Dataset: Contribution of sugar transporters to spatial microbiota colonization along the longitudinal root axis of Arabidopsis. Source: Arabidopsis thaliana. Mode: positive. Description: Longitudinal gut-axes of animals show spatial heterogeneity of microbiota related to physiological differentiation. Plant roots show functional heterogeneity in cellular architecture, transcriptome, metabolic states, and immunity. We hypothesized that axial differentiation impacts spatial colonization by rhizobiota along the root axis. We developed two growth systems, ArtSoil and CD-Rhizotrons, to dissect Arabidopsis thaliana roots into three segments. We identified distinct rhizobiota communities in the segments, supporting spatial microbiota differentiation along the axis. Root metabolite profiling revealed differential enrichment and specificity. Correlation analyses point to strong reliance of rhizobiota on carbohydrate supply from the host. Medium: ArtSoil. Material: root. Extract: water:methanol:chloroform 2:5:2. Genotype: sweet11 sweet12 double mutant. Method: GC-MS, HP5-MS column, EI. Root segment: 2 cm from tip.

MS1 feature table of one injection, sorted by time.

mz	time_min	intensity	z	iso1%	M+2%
117.0	17.39	7.3e3	-	-	-
161.0	17.39	1.8e3	-	-	-
101.0	17.39	1.7e3	-	-	-
118.0	17.39	1.4e3	-	-	-
116.0	17.39	3.0e3	-	-	-
203.0	17.56	1.5e3	-	-	-
85.0	17.57	1.7e3	-	-	-
98.0	17.58	1.9e3	-	-	-
96.9	17.58	1.1e3	-	-	-
290.1	17.61	4.7e3	1	22	15
205.0	17.61	1.8e3	-	-	-
319.1	17.61	2.6e3	1	33	-
342.1	17.62	1.1e3	-	-	-
295.0	17.69	1.8e3	1	32	-
369.1	17.69	1.1e3	-	-	-
221.0	17.69	4.5e3	1	20	15
319.1	17.72	1.1e3	1	36	-
245.0	17.72	1.1e3	-	-	-
203.0	17.77	2.1e3	-	-	-
459.1	17.82	1.2e3	1	32	27
315.1	17.82	7.4e3	1	30	16
217.1	17.82	6.4e3	-	-	-
219.0	17.83	1.2e3	-	-	-
218.0	17.83	2.1e3	-	-	-
299.0	17.84	7.2e3	1	29	17
387.1	17.84	5.9e3	1	28	23
357.1	17.84	2.0e3	-	-	-
157.0	17.84	1.6e3	-	-	-
160.0	17.84	1.5e3	-	-	-
314.0	17.84	1.1e3	-	-	-
247.1	17.84	2.1e3	-	-	-
471.1	17.84	1.1e3	1	29	-
158.0	17.91	1.3e3	-	-	-
205.0	17.91	1.4e3	-	-	-
230.0	17.91	1.1e3	-	-	-
219.0	17.91	1.1e3	-	-	-
217.1	17.91	6.4e3	-	-	-
247.1	17.91	5.6e3	1	23	15
315.1	17.91	4.9e3	-	-	-
160.0	17.91	4.5e3	-	-	-
116.0	17.91	1.8e3	-	-	-
203.1	17.91	1.6e3	-	-	-
89.0	17.91	1.4e3	-	-	-
192.9	17.91	1.4e3	-	-	-
286.0	17.91	1.1e3	-	-	-
129.0	17.92	4.8e3	-	-	-
357.1	17.92	4.3e3	1	34	23
204.0	17.92	3.0e3	-	-	-
157.0	17.92	2.6e3	-	-	-
101.0	17.92	2.4e3	-	-	-
161.0	17.92	2.2e3	-	-	-
283.0	17.92	1.8e3	1	19	-
331.1	17.92	1.7e3	-	-	-
189.0	17.92	1.5e3	-	-	-
211.0	17.92	1.3e3	-	-	-
231.0	17.92	1.2e3	-	-	-
471.2	17.92	2.3e3	-	-	-
316.0	17.92	2.1e3	-	-	-
314.0	17.92	1.9e3	-	-	-
218.1	17.92	1.8e3	-	-	-
186.0	17.92	1.1e3	-	-	-
284.1	18.01	1.2e3	-	-	-
285.2	18.01	2.2e3	1	24	-
205.0	18.01	1.5e3	-	-	-
245.0	18.02	1.4e3	-	-	-
267.0	18.02	1.4e3	1	29	-
417.1	18.02	1.6e3	1	33	24
357.0	18.05	1.5e3	1	37	27
315.0	18.05	1.8e3	-	-	-
299.0	18.05	3.8e3	1	28	-
387.1	18.05	2.7e3	1	35	-
247.0	18.06	1.1e3	-	-	-
129.0	18.11	3.1e3	-	-	-
112.0	18.11	1.2e3	-	-	-
343.2	18.13	1.1e3	1	30	-
305.0	18.17	1.1e3	-	-	-
204.1	18.17	4.1e3	-	-	-
219.0	18.18	1.4e3	-	-	-
292.1	18.18	1.5e3	-	-	-
239.1	18.21	5.1e3	1	22	-
127.9	18.21	1.1e3	-	-	-
145.0	18.23	1.3e3	-	-	-
87.0	18.23	1.6e3	-	-	-
206.1	18.23	1.2e3	-	-	-
267.0	18.24	3.8e3	-	-	-
324.9	18.24	1.8e3	-	-	-
416.0	18.24	1.7e3	-	-	-
267.9	18.24	1.3e3	-	-	-
192.0	18.24	1.3e3	-	-	-
370.0	18.24	1.3e3	-	-	-
338.9	18.24	1.1e3	-	-	-
341.0	18.24	7.9e3	1	35	27
295.1	18.24	7.5e3	1	30	23
505.1	18.24	4.0e3	1	38	15
415.0	18.24	3.4e3	-	-	-
401.0	18.24	3.2e3	1	37	-
369.1	18.24	3.1e3	-	-	-
326.9	18.24	2.6e3	-	-	-
398.9	18.24	1.6e3	1	43	-
475.0	18.24	1.3e3	1	45	-
